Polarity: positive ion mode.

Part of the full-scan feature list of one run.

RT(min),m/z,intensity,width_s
4.02,100.510,8.1e0,3
4.02,147.045,7.1e0,4
4.03,191.146,2.1e1,3
4.03,117.959,3.0e0,3
4.04,403.259,1.1e1,3
4.05,157.998,1.5e1,5
4.05,117.940,6.5e0,8
4.06,728.218,2.7e1,4
4.06,567.477,1.0e1,3
4.07,451.129,3.9e1,3
4.07,452.126,1.0e1,3
4.08,431.276,6.1e0,4
4.08,788.246,3.2e1,4
4.08,481.982,2.2e1,3
4.11,322.181,3.2e1,4
4.12,112.019,1.5e1,10
4.12,115.968,1.2e1,3
4.13,595.151,1.4e1,4
4.14,100.511,8.1e0,4
4.14,610.252,2.3e1,4
4.15,603.104,2.5e1,3
4.15,588.141,1.9e1,3
4.16,1129.303,3.8e1,3
4.16,1184.244,2.6e1,3
4.16,591.600,2.4e1,4
4.16,565.561,1.1e1,4
4.16,666.072,8.1e0,2
4.17,143.958,1.0e1,5
4.17,115.964,7.1e0,3
4.18,158.006,1.1e1,4
4.19,570.344,5.1e0,3
4.19,409.189,1.3e1,4
4.19,111.522,5.1e0,4
4.21,757.228,3.3e1,5
4.23,611.163,3.6e1,6
4.23,493.131,9.1e0,3
4.23,156.970,6.9e0,4
4.24,110.021,9.1e0,10
4.25,787.227,7.1e0,5
4.26,111.116,4.1e0,3
4.27,1213.286,2.2e1,4
4.27,103.040,4.1e0,3
4.29,540.596,1.0e1,2
4.30,536.227,2.0e1,5
4.30,346.234,1.8e1,3
4.34,114.975,1.0e1,9
4.35,111.984,1.5e1,6
4.35,130.005,6.1e0,6
4.36,611.149,1.9e1,3
4.36,110.021,1.3e1,4
4.36,159.963,1.0e1,5
4.37,154.990,1.6e1,3
4.37,115.969,1.3e1,6
4.37,111.519,5.1e0,6
4.38,158.006,1.8e1,8
4.38,813.122,1.0e1,3
4.39,182.982,7.9e0,3
4.40,792.221,1.3e1,4
4.40,769.131,1.1e1,4
4.41,628.836,2.3e1,4
4.41,559.053,2.2e1,2
4.41,652.133,1.8e1,3
4.41,725.147,1.4e1,4
4.41,732.639,8.5e0,3
4.42,663.131,2.8e1,5
4.42,785.193,1.8e1,5
4.43,624.174,3.5e1,4
4.43,219.107,3.1e1,3
4.44,579.176,3.8e1,3
4.45,575.191,6.1e0,4
4.47,249.118,2.3e1,4
4.47,186.959,3.2e1,3
4.48,536.241,1.7e1,7
4.49,158.002,1.6e1,5
4.51,169.976,1.0e1,4
4.52,186.962,3.1e1,5
4.52,139.998,6.6e0,5
4.52,112.021,1.2e1,6
4.52,778.094,8.1e0,2
4.53,145.934,1.2e1,5
4.53,612.173,7.1e0,5
4.53,809.051,5.1e0,4
4.53,624.160,5.1e0,5
4.53,149.016,4.1e0,4
4.54,593.138,1.7e1,4
4.54,115.964,1.1e1,5
4.55,156.962,1.1e1,4
4.56,435.127,2.6e1,5
4.57,391.268,3.0e0,5
4.58,302.211,1.4e1,3
4.58,201.021,5.1e0,5
4.59,186.958,3.1e1,5
4.59,114.970,1.0e1,12
4.60,154.994,1.1e1,5
4.62,363.148,2.5e1,3
4.62,356.232,2.4e1,3
4.62,581.130,1.7e1,4
4.62,143.043,6.1e0,3
4.62,107.078,4.1e0,6
4.63,110.018,1.3e1,6
